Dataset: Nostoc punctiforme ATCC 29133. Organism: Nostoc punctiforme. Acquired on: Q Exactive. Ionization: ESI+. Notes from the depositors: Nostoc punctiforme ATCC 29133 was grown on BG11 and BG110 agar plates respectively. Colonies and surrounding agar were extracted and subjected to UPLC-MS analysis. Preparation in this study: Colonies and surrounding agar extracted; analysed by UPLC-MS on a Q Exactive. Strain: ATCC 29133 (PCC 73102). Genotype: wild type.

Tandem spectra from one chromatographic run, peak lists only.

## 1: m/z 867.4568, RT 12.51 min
	peak 220.9727 100
	peak 202.9622 73
	peak 333.0974 30
	peak 184.0735 10
	peak 445.2229 7
	peak 467.2050 6
	peak 334.1021 3

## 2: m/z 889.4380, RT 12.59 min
	peak 467.2053 100
	peak 184.0736 21
	peak 468.2076 17
	peak 355.0825 11
	peak 311.0911 6
	peak 92.0486 3

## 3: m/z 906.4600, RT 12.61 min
	peak 467.2049 100
	peak 184.0736 58
	peak 468.2096 18
	peak 483.1794 17
	peak 92.0486 16
	peak 86.0969 15
	peak 787.7983 4
	peak 108.9146 4
	peak 294.3305 4
	peak 159.0411 4
	peak 126.8406 4

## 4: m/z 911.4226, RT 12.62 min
	peak 467.2047 100
	peak 184.0742 21
	peak 468.2089 16
	peak 86.0971 12
	peak 355.0805 11
	peak 575.2845 7
	peak 429.3231 4
	peak 796.0380 4
	peak 244.9752 3
	peak 395.4539 3

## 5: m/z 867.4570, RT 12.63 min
	peak 220.9727 100
	peak 202.9621 73
	peak 333.0977 32
	peak 531.2582 14
	peak 184.0734 11
	peak 315.0855 6
	peak 445.2212 6
	peak 467.2044 6
	peak 203.9648 3

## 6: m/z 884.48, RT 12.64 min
	peak 220.9730 100
	peak 202.9620 62
	peak 333.0973 45
	peak 531.2587 41
	peak 184.0738 31
	peak 445.2235 25
	peak 418.9424 19
	peak 92.0413 14
	peak 467.2065 11
	peak 431.8447 7
	peak 669.4550 5
	peak 487.2336 5
	peak 86.0973 5
	peak 134.9646 5
	peak 168.0716 5
	peak 323.8443 5
	peak 142.9268 5
	peak 279.1290 5

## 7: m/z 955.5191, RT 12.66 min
	peak 195.0031 100
	peak 533.2865 97
	peak 184.0736 42
	peak 339.2885 25
	peak 467.2053 13
	peak 92.0487 11
	peak 534.2890 11
	peak 86.0971 10
	peak 805.3646 7
	peak 933.6843 7
	peak 73.9303 6
	peak 612.9354 6
	peak 404.6745 6
	peak 227.8061 6

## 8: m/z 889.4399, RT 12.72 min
	peak 467.2055 100
	peak 468.2088 20
	peak 184.0735 18
	peak 355.0800 13

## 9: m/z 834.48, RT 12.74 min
	peak 737.5005 100
	peak 184.0738 49
	peak 738.5025 29
	peak 467.2060 28
	peak 297.2403 8
	peak 545.4531 6
	peak 102.8792 6
	peak 577.3723 6
	peak 590.7631 5
	peak 428.7943 5
	peak 628.0490 5
	peak 71.0866 5
	peak 171.9584 5
	peak 543.9669 5
	peak 248.2849 5
	peak 177.0324 5
	peak 183.0464 5
	peak 101.8732 5

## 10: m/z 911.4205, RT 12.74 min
	peak 467.2059 100
	peak 184.0730 20
	peak 468.2107 20
	peak 355.0808 5
	peak 86.0973 4
	peak 575.2845 4
	peak 120.0810 3
	peak 908.9594 3

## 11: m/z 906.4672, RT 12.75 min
	peak 467.2057 100
	peak 184.0732 49
	peak 468.2093 17
	peak 483.1790 12
	peak 575.2831 6
	peak 86.0974 6
	peak 270.2781 6
	peak 663.1533 4
	peak 280.7937 4
	peak 623.7032 4
	peak 760.8143 3
	peak 521.6808 3
	peak 690.1747 3
	peak 195.0035 3
	peak 739.5975 3
	peak 566.2493 3

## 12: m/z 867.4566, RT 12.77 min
	peak 220.9726 100
	peak 202.9622 74
	peak 333.0978 27
	peak 184.0734 11
	peak 445.2222 7
	peak 315.0879 5

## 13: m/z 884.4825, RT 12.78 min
	peak 220.9729 100
	peak 202.9621 68
	peak 333.0984 40
	peak 531.2589 30
	peak 445.2227 25
	peak 184.0737 22
	peak 467.2069 8
	peak 92.0407 7
	peak 86.0973 6
	peak 315.0889 6
	peak 418.9433 5
	peak 823.3414 5
	peak 124.9833 4
	peak 95.0864 4
	peak 162.9678 3
	peak 156.1536 3

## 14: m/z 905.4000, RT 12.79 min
	peak 467.2050 100
	peak 184.0735 52
	peak 243.1161 39
	peak 660.2908 37
	peak 888.4540 37
	peak 646.3545 33
	peak 483.1789 32
	peak 217.1369 31
	peak 418.1789 28
	peak 309.2057 26
	peak 269.0956 25
	peak 444.1591 21
	peak 497.2673 17
	peak 291.1946 13
	peak 261.1230 13
	peak 575.2827 13
	peak 672.3276 8
	peak 270.2800 8
	peak 92.0406 7
	peak 86.0972 6
	peak 626.2985 6
	peak 870.4431 6
	peak 836.4697 5
	peak 770.4185 5
	peak 551.0223 5
	peak 385.2935 5
	peak 809.4896 4
	peak 410.1730 4
	peak 276.3077 3
	peak 169.2092 3
	peak 79.0164 3

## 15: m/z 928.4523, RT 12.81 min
	peak 700.2807 100
	peak 701.2832 37
	peak 195.0028 32
	peak 928.4591 27
	peak 507.2673 23
	peak 564.2308 19
	peak 467.2042 11
	peak 92.0481 9
	peak 184.0732 7
	peak 654.2888 5
	peak 313.2733 5
	peak 531.2605 4
	peak 468.2091 4
	peak 315.1740 4
	peak 471.1909 4
	peak 575.2877 3

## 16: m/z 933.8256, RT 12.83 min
	peak 256.3000 100
	peak 184.0734 14
	peak 257.3034 12
	peak 467.2042 12
	peak 468.2122 5
	peak 172.2056 4
	peak 86.0972 4
	peak 620.7983 4
	peak 648.0877 3

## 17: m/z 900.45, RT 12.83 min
	peak 434.9210 100
	peak 416.9102 65
	peak 220.9723 40
	peak 333.0973 38
	peak 92.0480 24
	peak 184.0732 23
	peak 202.9622 22
	peak 467.2048 20
	peak 445.2224 10
	peak 531.2599 9
	peak 86.0971 7
	peak 452.9243 6
	peak 79.0513 5
	peak 437.8766 5
	peak 157.1788 5
	peak 71.0866 4

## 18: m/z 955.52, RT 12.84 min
	peak 195.0029 100
	peak 533.2838 80
	peak 184.0734 39
	peak 467.2048 27
	peak 339.2904 27
	peak 325.2739 12
	peak 70.0659 8
	peak 790.1263 7
	peak 689.5983 7
	peak 176.9923 7
	peak 811.0925 7
	peak 668.9123 6

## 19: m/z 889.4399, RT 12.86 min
	peak 467.2050 100
	peak 468.2082 21
	peak 184.0734 19
	peak 355.0800 14

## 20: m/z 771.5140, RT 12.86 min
	peak 195.0032 100
	peak 184.0734 17
	peak 577.5175 10
	peak 72.0816 10
	peak 196.0074 8
	peak 89.0603 4
	peak 220.9728 3
	peak 467.2068 3

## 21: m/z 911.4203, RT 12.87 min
	peak 467.2049 100
	peak 184.0736 18
	peak 468.2088 17
	peak 355.0801 10
	peak 847.0515 4
	peak 678.3913 4

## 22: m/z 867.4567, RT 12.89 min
	peak 220.9729 100
	peak 202.9623 73
	peak 333.0980 29
	peak 184.0738 8
	peak 315.0879 7
	peak 445.2232 6
	peak 334.1020 5

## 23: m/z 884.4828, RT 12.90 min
	peak 220.9727 100
	peak 202.9622 69
	peak 333.0985 45
	peak 531.2569 24
	peak 445.2226 23
	peak 184.0729 22
	peak 467.2055 15
	peak 315.0869 13
	peak 418.9398 9
	peak 334.1016 5
	peak 86.0971 5
	peak 166.0868 4
	peak 221.9751 4
	peak 551.3414 4
	peak 370.3723 4
	peak 664.3564 4
	peak 337.9694 4
	peak 370.4186 3
	peak 508.6093 3
	peak 228.0444 3
	peak 71.0866 3

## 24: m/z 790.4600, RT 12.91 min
	peak 693.4758 100
	peak 184.0737 65
	peak 601.5217 44
	peak 694.4775 38
	peak 602.5266 19
	peak 89.0604 12
	peak 92.0484 7
	peak 339.2892 6
	peak 86.0974 5
	peak 467.2048 5
	peak 617.5334 5
	peak 337.2746 5
	peak 618.5462 4
	peak 95.0859 4
	peak 236.1989 4
	peak 109.1016 3
	peak 379.1500 3
	peak 123.1176 3
	peak 166.8114 3

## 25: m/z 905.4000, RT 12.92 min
	peak 467.2056 100
	peak 184.0738 49
	peak 483.1823 23
	peak 270.2792 8
	peak 646.3483 7
	peak 86.0971 7
	peak 309.2083 7
	peak 217.1366 6
	peak 888.4401 5
	peak 473.3479 4
	peak 468.2057 4
	peak 418.1888 4
	peak 660.2846 4
	peak 444.1580 4
	peak 97.9378 4
	peak 91.1261 4
	peak 356.6778 3
	peak 318.2953 3

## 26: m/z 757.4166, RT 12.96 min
	peak 335.1829 100
	peak 184.0735 22
	peak 336.1860 15
	peak 195.0031 8
	peak 333.1676 3

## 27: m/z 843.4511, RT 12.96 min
	peak 531.2585 100
	peak 184.0733 24
	peak 532.2590 23
	peak 92.0413 15
	peak 341.2681 5
	peak 86.0973 4
	peak 467.2048 4
	peak 194.0809 3
	peak 548.3256 3

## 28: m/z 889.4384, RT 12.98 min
	peak 467.2052 100
	peak 184.0736 19
	peak 468.2080 17
	peak 355.0803 11

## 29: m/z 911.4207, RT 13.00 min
	peak 467.2050 100
	peak 184.0740 22
	peak 468.2107 19
	peak 355.0800 8
	peak 86.0973 4

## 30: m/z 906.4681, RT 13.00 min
	peak 467.2052 100
	peak 184.0733 41
	peak 468.2088 20
	peak 483.1789 17
	peak 92.0412 12
	peak 484.1810 5
	peak 270.2795 5
	peak 86.0967 4
	peak 485.3548 4
	peak 756.2014 4
	peak 793.2933 4
	peak 451.6971 3

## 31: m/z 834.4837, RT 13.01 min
	peak 737.5022 100
	peak 184.0736 47
	peak 738.5050 39
	peak 467.2047 27
	peak 755.9897 7
	peak 86.0967 6
	peak 465.2905 6
	peak 316.9966 6
	peak 295.1326 6
	peak 296.7484 5
	peak 178.1910 5
	peak 127.1570 5

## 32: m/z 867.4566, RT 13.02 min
	peak 220.9728 100
	peak 202.9623 80
	peak 333.0975 31
	peak 184.0736 9
	peak 445.2251 7
	peak 92.0412 5
	peak 315.0876 5
	peak 221.9760 5
	peak 467.2056 5

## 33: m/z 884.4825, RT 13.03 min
	peak 220.9730 100
	peak 202.9622 66
	peak 333.0986 53
	peak 531.2576 25
	peak 445.2237 18
	peak 184.0738 17
	peak 467.2058 15
	peak 416.9109 12
	peak 418.9425 12
	peak 86.0971 6
	peak 315.0873 6
	peak 185.0772 4
	peak 414.7145 4
	peak 620.1821 3
	peak 334.1049 3
	peak 388.9288 3
	peak 328.2103 3

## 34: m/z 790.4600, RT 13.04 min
	peak 693.4761 100
	peak 184.0735 85
	peak 601.5201 62
	peak 694.4774 52
	peak 602.5262 25
	peak 339.2902 15
	peak 617.5359 7
	peak 89.0605 6
	peak 618.5493 6
	peak 185.0768 5
	peak 86.0970 4
	peak 313.2758 4
	peak 389.4372 4
	peak 57.0708 4
	peak 550.6544 3
	peak 119.9142 3

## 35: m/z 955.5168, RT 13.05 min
	peak 195.0032 100
	peak 533.2842 83
	peak 184.0734 47
	peak 339.2899 27
	peak 92.0416 21
	peak 534.2866 19
	peak 467.2027 16
	peak 441.2392 8
	peak 86.0971 7
	peak 575.2872 6
	peak 176.9924 6
	peak 325.2746 6
	peak 515.2781 5
	peak 269.0406 5
	peak 437.2593 5
	peak 472.2817 5
	peak 326.2773 5
	peak 360.0284 5
	peak 229.8048 4
	peak 514.1579 4
	peak 79.9807 4

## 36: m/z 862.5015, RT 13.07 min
	peak 198.9910 100
	peak 71.0863 64
	peak 184.0737 35
	peak 180.9809 16
	peak 467.2051 5
	peak 341.1514 5
	peak 531.2578 4
	peak 73.0657 4
	peak 195.0035 4
	peak 113.1327 3
	peak 86.0973 3
	peak 339.9870 3

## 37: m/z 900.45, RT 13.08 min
	peak 434.9218 100
	peak 416.9108 63
	peak 220.9727 39
	peak 445.2260 30
	peak 333.0962 29
	peak 202.9623 27
	peak 467.2043 21
	peak 184.0739 21
	peak 531.2558 19
	peak 71.0865 16
	peak 92.0483 10
	peak 198.9908 7
	peak 363.3109 6
	peak 336.9548 6
	peak 86.0975 5
	peak 452.9298 5
	peak 790.9350 5
	peak 250.1447 5
	peak 547.0477 5
	peak 224.2066 4
	peak 72.0819 4

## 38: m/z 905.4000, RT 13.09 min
	peak 467.2050 100
	peak 184.0732 63
	peak 483.1798 31
	peak 501.1824 4
	peak 355.0794 4
	peak 270.2801 4
	peak 86.0973 4
	peak 487.2345 4
	peak 198.9904 4
	peak 468.2106 3
	peak 429.3245 3
	peak 123.0268 3

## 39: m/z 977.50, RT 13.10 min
	peak 467.2054 100
	peak 468.2082 22
	peak 92.0410 11
	peak 86.0974 4
	peak 531.2603 3

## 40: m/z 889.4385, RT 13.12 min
	peak 467.2050 100
	peak 468.2083 19
	peak 184.0737 17
	peak 355.0802 15
	peak 311.0905 4
